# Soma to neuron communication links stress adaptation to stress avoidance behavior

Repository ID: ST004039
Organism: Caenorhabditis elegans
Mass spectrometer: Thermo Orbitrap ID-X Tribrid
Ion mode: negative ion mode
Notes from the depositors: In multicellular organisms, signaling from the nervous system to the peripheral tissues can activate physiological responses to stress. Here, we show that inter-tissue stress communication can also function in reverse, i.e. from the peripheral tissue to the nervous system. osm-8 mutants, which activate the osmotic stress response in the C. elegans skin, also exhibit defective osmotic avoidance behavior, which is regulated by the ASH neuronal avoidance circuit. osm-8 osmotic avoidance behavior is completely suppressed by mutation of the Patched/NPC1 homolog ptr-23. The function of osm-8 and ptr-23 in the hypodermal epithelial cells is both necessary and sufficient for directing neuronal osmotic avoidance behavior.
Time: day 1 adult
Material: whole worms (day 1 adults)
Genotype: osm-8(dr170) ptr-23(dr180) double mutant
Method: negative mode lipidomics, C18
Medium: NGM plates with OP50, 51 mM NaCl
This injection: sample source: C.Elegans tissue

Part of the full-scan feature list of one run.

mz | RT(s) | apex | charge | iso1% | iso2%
563.271 | 900 | 5.0e4 | - | - | -
675.519 | 901 | 3.1e5 | - | - | -
284.122 | 901 | 4.6e4 | - | - | -
371.134 | 901 | 4.6e4 | - | - | -
672.578 | 903 | 2.4e5 | - | - | -
850.557 | 903 | 1.9e5 | 1 | 51 | -
612.557 | 903 | 1.5e5 | 1 | 51 | -
784.585 | 904 | 3.3e5 | 1 | 46 | -
748.385 | 904 | 1.9e5 | - | - | -
834.559 | 904 | 7.6e4 | - | - | -
411.202 | 904 | 5.6e4 | - | - | -
713.593 | 906 | 1.8e5 | - | - | -
899.646 | 906 | 1.2e5 | - | - | -
782.531 | 906 | 1.1e5 | - | - | -
954.640 | 906 | 6.8e4 | - | - | -
416.237 | 906 | 5.7e4 | - | - | -
337.236 | 906 | 4.8e4 | - | - | -
745.538 | 907 | 9.0e4 | - | - | -
966.640 | 907 | 6.6e4 | - | - | -
491.213 | 907 | 4.6e4 | - | - | -
281.103 | 907 | 4.3e4 | - | - | -
843.692 | 909 | 2.1e5 | 1 | 57 | -
896.637 | 909 | 7.9e4 | - | - | -
691.564 | 912 | 2.0e5 | - | - | -
563.307 | 912 | 5.2e4 | - | - | -
427.342 | 912 | 4.5e4 | - | - | -
295.155 | 912 | 4.2e4 | - | - | -
681.567 | 913 | 3.6e5 | 1 | 40 | -
780.554 | 913 | 3.0e5 | 1 | 48 | -
676.528 | 913 | 2.3e5 | - | - | -
637.504 | 913 | 2.1e5 | 1 | 39 | -
815.570 | 913 | 1.3e5 | - | - | -
769.580 | 913 | 1.0e5 | - | - | -
777.624 | 913 | 9.7e4 | - | - | -
802.596 | 913 | 8.5e4 | - | - | -
309.280 | 913 | 6.3e4 | - | - | -
376.169 | 913 | 4.6e4 | - | - | -
742.539 | 915 | 3.6e5 | 1 | 49 | -
764.559 | 915 | 3.0e5 | 1 | 58 | -
300.153 | 915 | 6.4e4 | - | - | -
469.353 | 915 | 6.3e4 | - | - | -
605.318 | 915 | 5.0e4 | - | - | -
402.221 | 915 | 5.0e4 | - | - | -
559.276 | 915 | 4.9e4 | - | - | -
478.274 | 915 | 4.2e4 | - | - | -
613.486 | 916 | 3.3e5 | - | - | -
838.557 | 916 | 2.0e5 | 1 | 52 | -
814.595 | 916 | 1.9e5 | 1 | 76 | -
773.615 | 916 | 1.4e5 | - | - | -
325.129 | 916 | 8.5e4 | - | - | -
427.270 | 916 | 6.9e4 | - | - | -
393.213 | 916 | 5.9e4 | - | - | -
833.610 | 918 | 1.4e5 | - | - | -
1489.104 | 918 | 1.3e5 | - | - | -
806.591 | 918 | 1.2e5 | - | - | -
815.544 | 918 | 7.5e4 | - | - | -
513.307 | 918 | 5.4e4 | - | - | -
448.227 | 918 | 4.6e4 | - | - | -
401.290 | 918 | 4.2e4 | - | - | -
587.307 | 918 | 4.2e4 | - | - | -
467.337 | 918 | 4.1e4 | - | - | -
929.656 | 920 | 3.2e5 | 1 | 49 | -
820.606 | 920 | 2.5e5 | 1 | 49 | -
533.297 | 920 | 1.1e5 | - | - | -
315.217 | 920 | 7.3e4 | - | - | -
476.258 | 920 | 6.2e4 | - | - | -
479.249 | 920 | 4.8e4 | - | - | -
416.022 | 920 | 4.8e4 | - | - | -
457.317 | 920 | 4.7e4 | - | - | -
543.353 | 920 | 4.2e4 | - | - | -
812.541 | 921 | 1.4e5 | - | - | -
475.291 | 921 | 9.5e4 | - | - | -
515.322 | 921 | 7.3e4 | - | - | -
854.627 | 921 | 6.2e4 | - | - | -
559.349 | 921 | 5.7e4 | - | - | -
411.238 | 921 | 5.1e4 | - | - | -
823.610 | 921 | 5.0e4 | - | - | -
499.327 | 921 | 4.7e4 | - | - | -
545.333 | 921 | 4.4e4 | - | - | -
887.681 | 923 | 2.4e5 | - | - | -
713.536 | 923 | 2.0e5 | - | - | -
859.650 | 923 | 1.6e5 | 1 | 60 | -
928.625 | 923 | 1.2e5 | - | - | -
908.637 | 923 | 9.8e4 | 1 | 65 | -
591.338 | 923 | 6.8e4 | - | - | -
529.301 | 923 | 6.2e4 | - | - | -
523.509 | 924 | 2.7e5 | - | - | -
772.586 | 924 | 9.2e4 | - | - | -
466.310 | 924 | 5.6e4 | - | - | -
573.291 | 924 | 4.9e4 | - | - | -
323.150 | 924 | 4.3e4 | - | - | -
624.557 | 926 | 2.0e5 | - | - | -
738.543 | 926 | 1.7e5 | - | - | -
784.547 | 926 | 1.1e5 | - | - | -
411.275 | 926 | 4.2e4 | - | - | -
415.306 | 926 | 4.1e4 | - | - | -
477.392 | 927 | 1.1e5 | - | - | -
789.539 | 927 | 9.9e4 | - | - | -
455.337 | 927 | 6.8e4 | - | - | -
391.233 | 927 | 6.1e4 | - | - | -
483.369 | 927 | 5.8e4 | - | - | -
270.215 | 927 | 5.2e4 | - | - | -
459.187 | 927 | 4.5e4 | - | - | -
453.358 | 927 | 4.3e4 | - | - | -
274.101 | 927 | 4.2e4 | - | - | -
1476.077 | 929 | 1.1e5 | - | - | -
441.213 | 929 | 8.6e4 | - | - | -
445.280 | 929 | 8.0e4 | - | - | -
890.549 | 929 | 7.5e4 | - | - | -
280.236 | 929 | 6.4e4 | - | - | -
455.374 | 929 | 6.3e4 | - | - | -
551.271 | 929 | 6.2e4 | - | - | -
473.202 | 929 | 4.5e4 | - | - | -
557.296 | 929 | 4.4e4 | - | - | -
404.200 | 929 | 4.3e4 | - | - | -
830.590 | 930 | 2.3e5 | - | - | -
612.557 | 930 | 1.4e5 | - | - | -
719.314 | 930 | 9.0e4 | 1 | 74 | -
471.296 | 930 | 6.1e4 | - | - | -
507.281 | 930 | 5.5e4 | - | - | -
561.328 | 930 | 4.8e4 | - | - | -
865.636 | 932 | 3.0e5 | - | - | -
555.535 | 932 | 3.0e5 | - | - | -
838.617 | 932 | 1.7e5 | - | - | -
834.562 | 932 | 9.4e4 | - | - | -
385.150 | 932 | 7.1e4 | - | - | -
353.306 | 932 | 5.7e4 | - | - | -
481.229 | 932 | 5.5e4 | - | - | -
437.239 | 932 | 5.2e4 | - | - | -
261.171 | 932 | 5.1e4 | - | - | -
405.249 | 932 | 4.5e4 | - | - | -
715.547 | 933 | 2.9e5 | - | - | -
774.609 | 933 | 1.8e5 | - | - | -
944.664 | 933 | 1.6e5 | - | - | -
770.531 | 933 | 1.2e5 | - | - | -
474.286 | 933 | 5.5e4 | - | - | -
503.213 | 933 | 4.2e4 | - | - | -
898.653 | 935 | 5.3e4 | - | - | -
896.637 | 936 | 8.6e4 | - | - | -
830.635 | 936 | 7.8e4 | - | - | -
864.573 | 936 | 5.6e4 | - | - | -
369.228 | 936 | 5.3e4 | - | - | -
764.559 | 938 | 3.8e5 | 1 | 47 | -
729.588 | 938 | 3.3e5 | - | - | -
954.640 | 938 | 1.1e5 | 1 | 46 | -
818.627 | 938 | 1.1e5 | 1 | 47 | -
827.588 | 938 | 1.0e5 | - | - | -
784.547 | 938 | 8.1e4 | - | - | -
858.621 | 938 | 7.3e4 | - | - | -
258.143 | 938 | 4.3e4 | - | - | -
766.575 | 939 | 3.2e5 | 1 | 52 | -
365.267 | 939 | 1.0e5 | - | - | -
772.586 | 939 | 9.6e4 | - | - | -
928.625 | 939 | 8.2e4 | - | - | -
625.505 | 941 | 2.6e5 | 1 | 46 | -
675.520 | 941 | 1.0e5 | - | - | -
337.236 | 941 | 7.2e4 | - | - | -
856.643 | 941 | 6.6e4 | - | - | -
313.078 | 942 | 3.5e5 | - | - | -
800.580 | 942 | 1.7e5 | 1 | 47 | -
297.047 | 942 | 1.2e5 | - | - | -
910.653 | 942 | 6.5e4 | - | - | -
624.557 | 944 | 1.1e5 | - | - | -
838.305 | 944 | 7.0e4 | - | - | -
652.524 | 944 | 5.6e4 | - | - | -
802.596 | 945 | 2.4e5 | 1 | 46 | -
728.602 | 945 | 1.6e5 | - | - | -
728.594 | 945 | 1.5e5 | - | - | -
791.555 | 945 | 1.2e5 | - | - | -
932.637 | 945 | 1.1e5 | - | - | -
819.659 | 945 | 1.0e5 | - | - | -
345.119 | 945 | 5.7e4 | - | - | -
289.998 | 945 | 5.4e4 | - | - | -
656.584 | 947 | 2.6e5 | - | - | -
477.392 | 947 | 1.2e5 | - | - | -
776.559 | 947 | 1.1e5 | - | - | -
830.590 | 947 | 9.5e4 | - | - | -
353.160 | 947 | 7.0e4 | - | - | -
1491.119 | 948 | 2.4e5 | - | - | -
630.523 | 948 | 1.5e5 | 1 | 59 | -
1444.110 | 948 | 1.3e5 | - | - | -
778.575 | 948 | 9.7e4 | - | - | -
515.286 | 948 | 9.0e4 | - | - | -
309.171 | 948 | 8.6e4 | - | - | -
325.311 | 948 | 7.2e4 | - | - | -
577.286 | 948 | 5.0e4 | - | - | -
497.348 | 948 | 4.7e4 | - | - | -
543.317 | 948 | 4.6e4 | - | - | -
290.133 | 948 | 4.6e4 | - | - | -
505.229 | 950 | 7.6e4 | - | - | -
429.285 | 950 | 6.9e4 | - | - | -
387.275 | 950 | 6.6e4 | - | - | -
535.312 | 950 | 6.6e4 | - | - | -
416.022 | 950 | 5.4e4 | - | - | -
483.332 | 950 | 4.8e4 | - | - | -
353.306 | 950 | 4.7e4 | - | - | -
471.296 | 950 | 4.7e4 | - | - | -
254.221 | 950 | 4.5e4 | - | - | -
534.300 | 950 | 4.4e4 | - | - | -
443.301 | 950 | 4.4e4 | - | - | -
